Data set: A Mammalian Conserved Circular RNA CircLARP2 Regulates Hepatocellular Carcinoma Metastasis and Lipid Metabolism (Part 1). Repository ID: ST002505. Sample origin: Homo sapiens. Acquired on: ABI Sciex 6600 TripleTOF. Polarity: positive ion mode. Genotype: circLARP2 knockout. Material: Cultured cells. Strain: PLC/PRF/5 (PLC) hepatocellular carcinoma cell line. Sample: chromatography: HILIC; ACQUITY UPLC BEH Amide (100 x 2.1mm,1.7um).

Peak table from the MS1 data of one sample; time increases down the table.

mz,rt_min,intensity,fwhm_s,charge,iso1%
507.3464,16.41,5.4e6,6,1,39
219.1011,16.41,5.2e6,5,-,-
758.7364,16.41,5.1e6,6,1,70
657.4867,16.41,5.0e6,6,1,48
319.1898,16.41,4.6e6,6,-,-
341.3196,16.41,4.6e6,5,-,-
217.1946,16.41,4.5e6,6,-,-
439.2834,16.41,4.2e6,6,-,-
495.3461,16.41,4.2e6,6,1,29
533.5070,16.41,4.0e6,5,1,35
235.0959,16.41,3.7e6,6,-,-
842.7218,16.41,3.6e6,14,-,-
711.5324,16.41,3.4e6,6,1,49
381.3506,16.41,3.4e6,6,-,-
776.7472,16.41,3.3e6,8,1,46
725.5490,16.41,3.2e6,6,1,55
449.3042,16.41,3.1e6,5,-,-
313.2883,16.41,3.0e6,5,-,-
421.3818,16.41,2.9e6,5,-,-
355.2259,16.41,2.9e6,3,-,-
475.4292,16.41,2.8e6,5,-,-
245.2258,16.41,2.8e6,6,-,-
396.3697,16.41,2.7e6,6,-,-
435.3976,16.41,2.6e6,3,-,-
245.1165,16.41,2.6e6,6,-,-
994.7831,16.41,2.5e6,6,1,94
285.2570,16.41,2.5e6,6,-,-
385.2361,16.41,2.4e6,5,-,-
215.1789,16.41,2.4e6,6,-,-
371.2209,16.41,2.2e6,5,-,-
233.1166,16.41,2.1e6,6,-,-
606.6535,16.41,2.0e6,3,-,-
264.1306,16.41,1.8e6,4,-,-
493.3304,16.41,1.6e6,4,-,-
235.1323,16.41,1.5e6,6,-,-
784.7526,16.42,3.1e6,5,1,77
944.7677,16.42,2.4e6,6,1,56
623.5019,16.42,2.0e6,8,-,-
618.4578,16.42,1.8e6,6,-,-
1074.8996,16.42,1.6e6,9,-,-
740.6747,16.44,1.3e7,5,1,57
467.4087,16.44,6.8e6,6,1,23
1230.3603,16.44,3.8e6,5,1,115
573.4865,16.45,2.6e7,9,1,38
521.4555,16.45,2.2e7,7,1,42
1449.0407,16.45,1.1e7,12,-,-
495.4402,16.45,9.8e6,7,1,39
523.4713,16.45,4.4e6,8,1,40
1496.0408,16.45,2.1e6,17,-,-
790.7621,16.45,1.7e6,8,-,-
493.4241,16.46,9.4e6,7,1,37
771.6449,16.46,3.2e6,6,1,39
664.6957,16.46,2.9e6,5,1,63
876.7997,16.46,1.8e6,7,1,58
369.3508,16.48,8.6e6,8,1,36
1465.9400,16.48,2.6e6,8,1,84
718.8151,16.48,1.8e6,5,-,-
371.2937,16.48,1.7e6,5,-,-
519.4397,16.49,5.0e6,9,1,41
797.6612,16.49,4.5e6,9,1,53
1123.9139,16.49,2.0e6,5,1,62
814.6325,16.49,1.9e6,32,-,-
1073.8967,16.49,1.9e6,14,-,-
1471.9555,16.49,1.8e6,15,1,113
1475.9854,16.51,1.5e7,9,1,101
599.5022,16.51,1.0e7,9,1,49
1499.0665,16.51,8.8e6,9,1,87
802.7059,16.51,6.9e6,5,1,60
971.8481,16.51,6.4e6,8,1,58
983.8494,16.51,6.3e6,7,1,78
1009.8651,16.51,5.5e6,9,1,70
1035.8811,16.51,3.9e6,10,1,72
688.6954,16.51,2.4e6,5,1,57
824.6811,16.51,2.1e6,12,-,-
1493.9479,16.52,1.6e6,7,-,-
1408.0074,16.55,4.1e6,8,1,56
823.6771,16.55,3.4e6,12,-,-
1411.9589,16.55,3.3e6,8,1,77
1097.8958,16.55,2.5e6,6,1,68
886.7595,16.55,1.6e6,11,1,49
1434.0234,16.57,1.8e7,8,1,55
1437.9741,16.57,1.3e7,8,1,92
627.5334,16.57,7.5e6,12,1,51
1389.9774,16.57,6.8e6,8,1,88
862.7054,16.57,4.4e6,6,-,-
722.6433,16.57,4.1e6,6,1,46
694.6122,16.57,3.3e6,5,1,39
1459.9518,16.57,1.6e6,9,-,-
561.4868,16.58,6.8e6,17,-,-
1481.0261,16.58,5.0e6,20,-,-
1497.0507,16.58,3.9e6,12,1,104
970.7841,16.58,3.8e6,5,1,68
998.8142,16.58,3.1e6,5,1,73
972.7965,16.58,2.6e6,6,-,-
1502.0045,16.58,1.8e6,9,1,101
1042.8388,16.60,3.3e6,9,1,75
1487.0651,16.61,2.8e6,12,1,104
1485.9683,16.61,1.6e6,8,1,78
520.5080,16.63,1.9e7,6,1,36
1442.0097,16.63,1.6e7,9,1,95
1459.0348,16.63,1.2e7,18,1,83
502.4974,16.63,1.7e6,6,1,46
1463.9885,16.64,7.3e6,8,1,90
849.6928,16.64,3.3e6,7,1,56
587.5021,16.64,3.3e6,12,1,41
868.7370,16.66,1.3e7,5,1,59
786.6738,16.66,1.3e7,6,1,57
899.7093,16.66,5.2e6,5,1,54
264.2680,16.66,4.6e6,7,1,19
518.4923,16.66,4.6e6,7,1,38
778.7628,16.66,4.6e6,5,1,53
370.3542,16.66,4.0e6,9,1,19
925.7250,16.66,3.2e6,6,1,61
763.5980,16.66,3.0e6,5,1,57
764.7472,16.66,2.4e6,6,1,53
615.5335,16.66,2.3e6,10,1,48
873.6974,16.66,1.9e6,4,1,74
758.6424,16.66,1.7e6,6,-,-
759.6467,16.66,1.6e6,9,1,47
802.7626,16.66,1.6e6,8,-,-
741.6165,16.66,1.5e6,7,1,66
948.7991,16.67,2.6e7,7,1,68
804.7785,16.67,1.1e7,7,1,56
546.5235,16.67,3.3e6,6,1,55
785.6601,16.67,3.2e6,6,-,-
522.5233,16.67,2.2e6,6,-,-
1468.0358,16.67,2.1e6,7,1,141
649.5175,16.67,2.0e6,9,1,58
373.2729,16.67,2.0e6,7,-,-
481.4245,16.67,1.7e6,7,-,-
849.8360,16.67,1.5e6,5,1,59
808.7358,16.68,2.4e7,7,1,49
754.6900,16.68,5.7e6,6,1,54
338.3410,16.68,3.2e6,111,-,-
811.6766,16.68,2.9e6,7,1,62
1473.9648,16.68,2.8e6,6,1,88
509.4557,16.68,2.8e6,8,1,35
1099.9121,16.68,2.2e6,7,1,88
877.7252,16.68,2.0e6,7,1,65
1485.0501,16.68,1.9e6,13,1,72
621.4863,16.68,1.9e6,6,1,46
1276.3517,16.70,2.4e7,5,1,126
780.7059,16.70,2.2e7,7,1,55
535.4711,16.70,6.5e6,8,1,43
708.7214,16.70,1.5e6,6,1,57
1377.9777,16.71,1.3e7,7,1,73
1395.0045,16.71,7.8e6,7,1,80
561.5567,16.71,6.6e6,6,1,40
1399.9601,16.71,5.1e6,7,1,84
1304.3785,16.71,5.0e6,5,1,105
507.4401,16.71,3.4e6,6,-,-
562.4900,16.71,2.7e6,15,-,-
856.7378,16.71,1.9e6,14,1,50
832.7371,16.73,2.1e7,10,1,57
997.8649,16.73,2.1e7,6,1,71
844.7371,16.73,2.0e7,20,1,61
1425.9737,16.73,1.9e7,9,1,81
1075.9123,16.73,1.2e7,8,1,65
974.8144,16.73,7.3e6,10,1,65
1467.9533,16.73,2.6e6,9,1,74
762.5904,16.73,2.1e6,27,-,-
752.7483,16.73,2.1e6,6,1,67
814.6851,16.73,1.8e6,27,-,-
1531.1276,16.73,1.8e6,9,1,71
545.4555,16.73,1.7e6,13,-,-
860.7681,16.74,1.4e7,12,1,62
946.7842,16.74,1.1e7,9,1,74
533.4554,16.74,1.9e6,8,1,42
973.8025,16.77,2.6e6,14,-,-
1501.0814,16.78,1.0e7,9,1,103
1478.0018,16.80,2.0e7,8,1,100
409.3820,16.80,3.8e6,5,-,-
925.8027,16.83,1.7e7,6,1,40
886.7842,16.83,7.5e6,8,1,63
972.7996,16.83,3.6e6,15,-,-
1499.9782,16.83,2.2e6,7,1,89
597.4867,16.83,2.1e6,11,1,42
1000.8288,16.83,2.0e6,10,1,65
853.7260,16.83,1.9e6,6,-,-
897.7716,16.84,2.3e7,12,-,-
858.7532,16.84,9.8e6,16,1,69
695.5021,16.84,7.5e6,5,1,49
980.8037,16.84,6.9e6,4,1,60
978.7887,16.84,3.3e6,6,1,82
875.7102,16.84,3.2e6,6,1,71
1006.8206,16.84,2.1e6,4,1,78
1504.0146,16.84,1.6e6,7,1,104
879.7416,16.84,1.6e6,11,-,-
952.7733,16.85,1.0e7,5,1,56
936.7975,16.85,5.6e6,6,1,59
778.7630,16.85,5.4e6,5,1,54
1482.0400,16.85,5.3e6,8,1,80
786.7682,16.85,4.5e6,5,1,54
804.7781,16.85,4.1e6,5,1,62
717.6740,16.85,3.5e6,6,-,-
962.8150,16.85,3.2e6,6,1,80
453.4292,16.85,3.0e6,5,1,31
752.7116,16.85,2.5e6,7,1,52
882.7550,16.85,2.4e6,19,1,78
522.5236,16.85,2.0e6,5,-,-
757.6671,16.85,1.9e6,4,-,-
908.7691,16.87,8.1e6,7,1,73
934.7841,16.87,6.1e6,7,1,69
1439.9912,16.87,2.9e6,9,1,100
1391.9919,16.87,2.4e6,10,1,96
1418.0072,16.88,8.6e6,9,-,-
1063.9122,16.88,6.2e6,8,1,74
1436.0383,16.88,4.8e6,8,1,59
1466.0051,16.88,4.5e6,10,1,88
1444.0238,16.90,1.6e7,9,1,86
1461.0506,16.90,1.1e7,8,1,95
773.6610,16.90,8.5e6,6,1,54
815.6509,16.90,7.0e6,7,1,68
878.8139,16.90,5.2e6,7,1,68
865.8031,16.90,3.0e6,6,-,-
617.5491,16.90,2.9e6,9,1,46
1576.3675,16.90,2.6e6,3,1,123
1571.4115,16.90,2.3e6,4,1,80
1597.4243,16.90,2.1e6,4,1,112
841.6667,16.91,1.4e7,7,1,49
1037.8962,16.91,7.6e6,9,1,76
904.8301,16.91,7.0e6,7,1,62
1603.3848,16.91,5.7e6,5,1,49
1011.8802,16.91,3.5e6,6,1,89
1602.3808,16.91,3.1e6,6,-,-
777.6949,16.91,2.2e6,3,-,-
1623.4434,16.91,2.1e6,4,1,125
1489.0805,16.91,2.0e6,11,1,81
493.4241,16.91,1.6e6,10,-,-
803.7105,16.92,4.6e6,5,1,56
891.8185,16.92,3.9e6,6,-,-
1628.3961,16.92,3.2e6,5,1,128
928.7423,16.92,2.6e6,5,-,-
1654.4130,16.92,2.2e6,5,1,137
217.1065,16.92,2.1e6,50,-,-
1487.0661,16.92,1.8e6,14,-,-
1350.3706,16.94,1.9e7,5,1,120
1378.3952,16.94,5.2e6,4,1,111
279.2313,16.94,1.7e6,258,-,-
867.6826,16.95,9.3e6,7,1,65
930.8458,16.95,4.7e6,12,1,65
829.7263,16.95,4.1e6,11,1,63
1470.0372,16.95,2.4e6,8,-,-
1681.4324,16.97,1.9e6,6,-,-
693.5572,16.97,1.6e6,7,-,-
954.7919,16.99,1.0e7,5,1,68
982.8200,16.99,4.8e6,6,1,58
893.6980,16.99,4.1e6,7,1,57
609.5227,16.99,2.7e6,5,1,48
959.7438,16.99,1.8e6,5,-,-
573.4866,17.01,2.5e7,9,1,41
877.7241,17.01,1.8e7,16,1,67
1454.0043,17.01,1.0e7,9,1,78
1427.9906,17.01,8.7e6,9,1,99
746.8460,17.01,2.6e6,5,1,70
697.5169,17.01,2.2e6,5,-,-
884.7684,17.02,9.4e6,9,1,59
671.5022,17.02,3.0e6,6,1,53
929.7776,17.02,2.8e6,2,-,-
804.7786,17.02,1.6e6,4,-,-
1406.0084,17.03,2.5e7,8,1,85
1449.0497,17.03,1.9e7,9,1,84
1423.0349,17.03,1.6e7,8,1,82
520.5079,17.03,1.6e7,5,1,36
1480.0209,17.03,1.1e7,9,1,83
855.7419,17.03,4.1e6,9,1,75
956.8602,17.03,2.1e6,9,1,81
502.4973,17.03,1.7e6,5,-,-
1475.0663,17.04,2.6e7,7,1,88
599.5021,17.04,1.1e7,8,1,46
264.2680,17.04,3.9e6,5,-,-
1503.0975,17.04,3.2e6,11,1,81
606.5500,17.04,3.1e6,8,-,-
243.2103,17.04,3.1e6,5,-,-
548.5390,17.04,1.9e6,6,-,-
910.8374,17.04,1.7e6,5,-,-
927.7397,17.06,1.7e7,6,1,59
910.7843,17.06,1.1e7,8,1,63
905.7576,17.06,7.2e6,4,1,60
697.5906,17.06,5.4e6,5,1,56
546.5233,17.06,4.1e6,4,1,46
735.5459,17.06,3.5e6,4,1,59
943.7132,17.06,3.0e6,7,1,74
287.2724,17.06,2.5e6,4,-,-
806.7941,17.06,2.0e6,4,-,-
832.8095,17.06,1.8e6,4,-,-
882.8111,17.06,1.6e6,3,1,54
931.7493,17.07,1.6e7,4,1,78
953.7553,17.07,1.3e7,6,1,56
649.5174,17.07,1.2e7,5,1,45
623.5018,17.07,9.3e6,4,1,43
1411.1999,17.07,4.5e6,5,1,82
901.7273,17.07,4.3e6,6,1,66
742.6489,17.07,3.9e6,6,1,49
257.2258,17.07,2.6e6,4,-,-
664.4560,17.07,2.6e6,118,-,-
229.1945,17.07,2.4e6,3,-,-
1485.0578,17.07,2.2e6,6,-,-
259.2415,17.07,2.1e6,5,-,-
1006.8765,17.07,2.1e6,6,1,74
882.7622,17.07,1.9e6,9,-,-
969.7267,17.07,1.7e6,6,1,75
818.7254,17.07,1.5e6,7,-,-
992.8592,17.07,1.5e6,6,1,58
974.8149,17.08,7.3e6,13,-,-
918.8455,17.08,3.9e6,7,-,-
892.8285,17.08,3.0e6,6,-,-
723.5340,17.08,2.4e6,5,-,-
1502.0898,17.08,2.1e6,6,-,-
507.4760,17.08,1.9e6,8,-,-
1103.9420,17.08,1.6e6,11,1,95
1025.8965,17.09,2.3e7,6,1,71
509.4556,17.09,1.6e7,6,1,32
537.4874,17.09,1.4e7,6,1,40
852.7455,17.09,4.3e6,4,1,77
787.6757,17.09,3.7e6,6,1,69
843.7413,17.09,1.6e6,8,1,80
1099.9115,17.09,1.6e6,10,-,-
813.6923,17.10,1.9e7,6,1,57
621.4864,17.10,1.9e7,6,1,45
878.7608,17.10,1.5e7,4,1,75
595.4707,17.10,7.1e6,5,1,44
855.6827,17.10,5.8e6,6,1,56
829.6668,17.10,4.1e6,5,1,48
1484.0518,17.10,3.1e6,9,-,-
980.8047,17.10,2.8e6,6,1,98
1073.8934,17.10,2.8e6,9,1,91
1001.8342,17.10,1.9e6,13,-,-
975.8180,17.11,6.3e6,13,-,-
1452.4139,17.11,4.3e6,5,1,104
883.7125,17.11,3.8e6,6,1,53
907.7913,17.11,3.6e6,4,-,-
881.7598,17.11,3.5e6,9,-,-
919.8511,17.11,2.6e6,6,-,-
592.5366,17.11,2.3e6,12,-,-
956.8067,17.12,4.3e6,3,1,55
1424.3885,17.14,1.6e7,5,1,125
904.7755,17.14,5.3e6,7,-,-
930.7929,17.14,3.3e6,4,1,93
865.7236,17.15,2.5e7,8,1,56
937.8028,17.15,6.2e6,13,-,-
591.5331,17.15,5.8e6,11,-,-
905.7758,17.15,5.3e6,5,-,-
881.6998,17.15,4.5e6,7,1,50
932.8054,17.15,3.9e6,8,-,-
964.8285,17.15,3.6e6,14,1,64
1420.0181,17.15,3.3e6,10,-,-
958.8192,17.15,3.3e6,6,1,48
909.7285,17.15,3.0e6,5,1,50
1472.0511,17.15,2.1e6,6,-,-
664.6008,17.15,2.1e6,6,1,49
1000.8303,17.15,2.0e6,14,-,-
1464.0701,17.15,2.0e6,9,-,-
908.7825,17.15,1.8e6,5,-,-
914.8145,17.16,1.9e7,6,1,68
587.5022,17.16,7.3e6,6,1,40
669.5568,17.16,6.5e6,5,1,57
647.5022,17.16,6.0e6,7,1,56
907.7133,17.16,1.8e6,4,1,40
893.7465,17.16,1.7e6,4,-,-
383.3298,17.19,5.2e6,6,1,36
854.7620,17.19,3.7e6,3,-,-
274.2734,17.19,3.5e6,122,-,-
934.8234,17.19,1.8e6,3,-,-
971.7418,17.19,1.8e6,4,1,57
630.6171,17.19,1.7e6,12,-,-
903.7402,17.20,2.4e7,6,1,56
929.7548,17.20,2.2e7,6,1,59
978.8440,17.20,1.7e7,11,1,58
880.7768,17.20,1.5e7,4,1,73
908.8071,17.20,9.4e6,3,1,71
891.7392,17.20,9.2e6,6,1,64
955.7706,17.20,8.4e6,6,1,64
885.7284,17.20,7.7e6,3,1,67
907.7811,17.20,6.4e6,6,-,-
651.5334,17.20,5.4e6,6,1,51
919.7131,17.20,4.0e6,6,1,63
945.7283,17.20,3.8e6,5,1,82
933.8007,17.20,3.1e6,8,-,-
643.5417,17.20,2.0e6,3,-,-
1010.8501,17.20,1.8e6,4,-,-
990.8448,17.20,1.7e6,13,1,69
912.7988,17.21,1.7e7,13,1,69
1065.9278,17.21,1.6e7,6,1,72
625.5176,17.21,1.3e7,6,1,34
535.5071,17.21,1.1e7,4,1,32
695.5722,17.21,1.0e7,4,1,41
936.7985,17.21,9.8e6,15,-,-
962.8140,17.21,6.3e6,4,1,59
690.6168,17.21,6.3e6,3,1,57
940.8298,17.21,5.6e6,6,1,59
609.5229,17.21,5.4e6,4,1,63
982.8198,17.21,5.4e6,3,1,68
509.4920,17.21,4.9e6,3,1,36
859.7124,17.21,3.7e6,3,-,-
1091.9430,17.21,3.4e6,4,1,56
863.7451,17.21,3.2e6,3,-,-
917.7555,17.21,2.9e6,3,1,56
837.7289,17.21,2.8e6,2,-,-
615.5334,17.21,2.7e6,7,1,47
